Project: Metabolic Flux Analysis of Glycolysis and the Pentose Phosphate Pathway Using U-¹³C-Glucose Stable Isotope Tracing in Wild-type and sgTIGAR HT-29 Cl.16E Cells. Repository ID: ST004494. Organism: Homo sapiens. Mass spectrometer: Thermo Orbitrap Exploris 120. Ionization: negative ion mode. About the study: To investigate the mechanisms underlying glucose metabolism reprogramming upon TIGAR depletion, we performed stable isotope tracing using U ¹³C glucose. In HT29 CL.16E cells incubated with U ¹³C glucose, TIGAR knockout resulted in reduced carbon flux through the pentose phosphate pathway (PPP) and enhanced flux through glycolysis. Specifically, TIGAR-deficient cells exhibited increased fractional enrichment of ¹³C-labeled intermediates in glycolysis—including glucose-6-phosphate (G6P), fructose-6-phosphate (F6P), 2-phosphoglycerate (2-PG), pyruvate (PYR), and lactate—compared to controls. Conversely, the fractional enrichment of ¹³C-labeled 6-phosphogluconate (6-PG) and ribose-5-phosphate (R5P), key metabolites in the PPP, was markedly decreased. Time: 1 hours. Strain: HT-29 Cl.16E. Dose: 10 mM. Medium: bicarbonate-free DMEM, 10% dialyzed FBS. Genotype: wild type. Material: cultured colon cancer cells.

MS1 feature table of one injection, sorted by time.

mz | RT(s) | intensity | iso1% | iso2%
196.037 | 413 | 5.9e5 | - | -
516.928 | 413 | 2.4e5 | 24 | 16
96.970 | 413 | 3.8e5 | - | -
194.906 | 413 | 1.7e6 | - | -
78.959 | 413 | 8.1e5 | - | -
272.883 | 414 | 2.6e5 | - | -
116.929 | 414 | 7.4e5 | - | -
195.906 | 414 | 2.7e5 | - | -
141.017 | 415 | 1.9e6 | - | -
146.966 | 415 | 1.1e6 | - | -
194.906 | 415 | 1.5e6 | - | -
78.959 | 415 | 6.1e5 | - | -
116.929 | 416 | 6.5e5 | - | -
116.973 | 416 | 2.2e5 | - | -
116.972 | 418 | 2.4e5 | - | -
282.958 | 418 | 2.1e5 | - | -
410.987 | 419 | 2.1e5 | - | -
419.114 | 422 | 2.9e5 | - | -
96.970 | 422 | 3.1e5 | - | -
78.959 | 422 | 3.1e5 | - | -
114.056 | 422 | 2.3e5 | - | -
195.086 | 423 | 1.8e5 | - | -
156.078 | 423 | 3.6e5 | - | -
451.201 | 423 | 3.6e5 | 17 | -
388.945 | 423 | 2.0e5 | - | -
369.198 | 423 | 1.5e6 | 14 | -
231.063 | 423 | 5.0e5 | - | -
565.292 | 423 | 2.7e5 | 19 | -
615.207 | 423 | 2.0e5 | 22 | -
647.295 | 423 | 1.8e5 | - | -
258.082 | 424 | 1.9e6 | 7 | -
255.108 | 424 | 1.8e6 | 9 | -
174.108 | 424 | 4.3e5 | 8 | -
116.929 | 424 | 5.1e5 | - | -
154.947 | 424 | 3.5e5 | - | -
533.204 | 424 | 3.2e5 | - | -
115.004 | 424 | 3.0e5 | - | -
178.060 | 424 | 2.2e5 | 8 | -
293.063 | 424 | 1.9e5 | - | -
337.111 | 425 | 3.0e5 | 12 | -
501.117 | 425 | 2.4e5 | - | -
119.947 | 426 | 1.8e5 | - | -
141.017 | 427 | 1.7e6 | - | -
154.947 | 427 | 2.9e5 | - | -
116.929 | 428 | 5.8e5 | - | -
78.959 | 431 | 2.5e5 | - | -
141.017 | 431 | 1.9e6 | - | -
116.972 | 431 | 2.4e5 | - | -
143.991 | 433 | 6.3e5 | - | -
305.023 | 435 | 3.2e5 | - | -
116.929 | 436 | 6.0e5 | - | -
133.014 | 437 | 3.9e5 | - | -
131.083 | 437 | 3.0e5 | - | -
223.020 | 437 | 2.3e5 | - | -
410.987 | 438 | 2.8e5 | - | -
96.970 | 438 | 2.4e5 | - | -
116.973 | 439 | 2.7e5 | - | -
119.947 | 439 | 2.1e5 | - | -
116.929 | 439 | 6.1e5 | - | -
143.991 | 439 | 6.6e5 | - | -
133.014 | 439 | 3.6e5 | - | -
387.026 | 441 | 2.0e5 | - | -
143.991 | 442 | 6.1e5 | - | -
85.004 | 443 | 2.1e5 | - | -
154.947 | 444 | 2.3e5 | - | -
133.014 | 445 | 4.3e5 | - | -
78.959 | 445 | 2.2e5 | - | -
313.186 | 448 | 3.6e5 | 16 | -
133.014 | 448 | 4.5e5 | - | -
78.959 | 448 | 2.2e5 | - | -
227.101 | 449 | 8.1e5 | 10 | -
116.929 | 449 | 5.1e5 | - | -
230.076 | 449 | 9.8e5 | - | -
146.102 | 449 | 3.0e5 | 8 | -
133.014 | 450 | 4.6e5 | - | -
78.959 | 450 | 2.1e5 | - | -
203.057 | 451 | 2.6e5 | - | -
96.970 | 451 | 2.0e5 | - | -
299.170 | 451 | 2.9e5 | 12 | -
133.014 | 451 | 4.3e5 | - | -
131.083 | 452 | 1.9e6 | 6 | -
128.035 | 453 | 1.9e5 | - | -
78.959 | 454 | 2.5e5 | - | -
133.014 | 454 | 4.3e5 | - | -
216.060 | 454 | 3.9e5 | - | -
213.086 | 455 | 3.6e5 | - | -
116.929 | 455 | 5.1e5 | - | -
78.959 | 455 | 2.6e5 | - | -
116.929 | 457 | 5.3e5 | - | -
78.959 | 457 | 2.4e5 | - | -
141.017 | 457 | 1.7e6 | - | -
119.947 | 457 | 2.1e5 | - | -
141.017 | 459 | 1.8e6 | - | -
116.972 | 459 | 1.9e5 | - | -
116.929 | 460 | 5.5e5 | - | -
119.947 | 460 | 2.1e5 | - | -
251.470 | 461 | 4.0e5 | 6 | -
116.972 | 461 | 1.9e5 | - | -
503.959 | 461 | 6.2e5 | - | -
116.973 | 462 | 2.3e5 | - | -
481.977 | 462 | 1.6e6 | - | -
78.959 | 462 | 2.8e5 | - | -
119.947 | 462 | 2.2e5 | - | -
116.972 | 463 | 2.0e5 | - | -
116.929 | 464 | 5.9e5 | - | -
563.968 | 465 | 4.2e5 | - | -
402.011 | 465 | 3.7e5 | - | -
525.941 | 465 | 4.0e5 | - | -
143.991 | 466 | 4.9e5 | - | -
141.017 | 467 | 1.9e6 | - | -
116.972 | 467 | 2.4e5 | - | -
134.895 | 467 | 2.2e5 | - | -
116.929 | 467 | 5.8e5 | - | -
119.947 | 467 | 2.4e5 | - | -
141.017 | 469 | 1.9e6 | - | -
116.929 | 469 | 5.6e5 | - | -
116.972 | 469 | 2.5e5 | - | -
119.947 | 469 | 2.3e5 | - | -
143.991 | 470 | 5.5e5 | - | -
78.959 | 470 | 2.5e5 | - | -
116.972 | 470 | 2.3e5 | - | -
116.929 | 471 | 5.8e5 | - | -
131.083 | 471 | 3.4e5 | - | -
585.950 | 471 | 2.6e5 | - | -
116.972 | 472 | 2.4e5 | - | -
119.947 | 473 | 2.5e5 | - | -
145.098 | 475 | 2.3e5 | - | -
116.929 | 475 | 5.7e5 | - | -
116.972 | 476 | 2.8e5 | - | -
145.098 | 476 | 2.0e5 | - | -
143.991 | 477 | 6.0e5 | - | -
131.083 | 477 | 2.3e5 | - | -
116.929 | 478 | 5.6e5 | - | -
119.947 | 478 | 2.9e5 | - | -
89.024 | 478 | 2.2e5 | - | -
194.906 | 479 | 7.1e5 | - | -
143.991 | 480 | 6.4e5 | - | -
78.959 | 480 | 1.9e5 | - | -
168.989 | 481 | 4.2e5 | - | -
116.929 | 481 | 5.9e5 | - | -
143.991 | 483 | 6.6e5 | - | -
78.959 | 484 | 1.8e5 | - | -
143.991 | 485 | 6.4e5 | - | -
116.929 | 485 | 5.6e5 | - | -
410.987 | 485 | 3.2e5 | - | -
119.947 | 486 | 2.8e5 | - | -
143.991 | 486 | 6.4e5 | - | -
194.906 | 487 | 5.8e5 | - | -
134.895 | 488 | 2.6e5 | - | -
143.991 | 488 | 6.2e5 | - | -
116.929 | 489 | 5.5e5 | - | -
143.991 | 489 | 6.4e5 | - | -
194.906 | 490 | 5.7e5 | - | -
85.004 | 490 | 2.3e5 | - | -
119.947 | 491 | 3.4e5 | - | -
143.991 | 491 | 6.7e5 | - | -
116.929 | 492 | 5.6e5 | - | -
119.947 | 493 | 3.5e5 | - | -
116.972 | 494 | 2.9e5 | - | -
116.929 | 494 | 5.6e5 | - | -
328.984 | 495 | 2.8e5 | - | -
168.989 | 495 | 4.2e5 | - | -
143.991 | 497 | 6.2e5 | - | -
194.906 | 498 | 4.9e5 | - | -
143.991 | 499 | 6.4e5 | - | -
116.972 | 499 | 3.0e5 | - | -
119.947 | 500 | 3.6e5 | - | -
194.906 | 500 | 4.7e5 | - | -
73.030 | 501 | 1.7e5 | - | -
134.895 | 501 | 2.4e5 | - | -
168.989 | 502 | 4.6e5 | - | -
143.991 | 503 | 6.1e5 | - | -
119.947 | 503 | 3.7e5 | - | -
116.929 | 504 | 5.5e5 | - | -
134.895 | 505 | 2.5e5 | - | -
116.972 | 506 | 2.7e5 | - | -
143.991 | 507 | 5.9e5 | - | -
119.947 | 508 | 3.9e5 | - | -
116.972 | 508 | 2.7e5 | - | -
168.989 | 508 | 4.6e5 | - | -
141.017 | 509 | 1.8e6 | - | -
143.991 | 509 | 6.0e5 | - | -
116.972 | 511 | 2.5e5 | - | -
134.895 | 512 | 2.4e5 | - | -
116.929 | 513 | 5.2e5 | - | -
168.989 | 513 | 5.1e5 | - | -
119.947 | 514 | 4.1e5 | - | -
141.017 | 514 | 1.7e6 | - | -
134.895 | 514 | 2.5e5 | - | -
194.906 | 515 | 3.5e5 | - | -
116.972 | 515 | 2.5e5 | - | -
143.991 | 515 | 5.2e5 | 3 | -
116.972 | 516 | 2.5e5 | - | -
116.929 | 516 | 5.0e5 | - | -
134.895 | 516 | 2.4e5 | - | -
119.947 | 517 | 4.1e5 | - | -
246.981 | 517 | 3.4e5 | - | -
168.989 | 518 | 5.5e5 | - | -
116.929 | 519 | 5.0e5 | - | -
73.030 | 519 | 1.8e5 | - | -
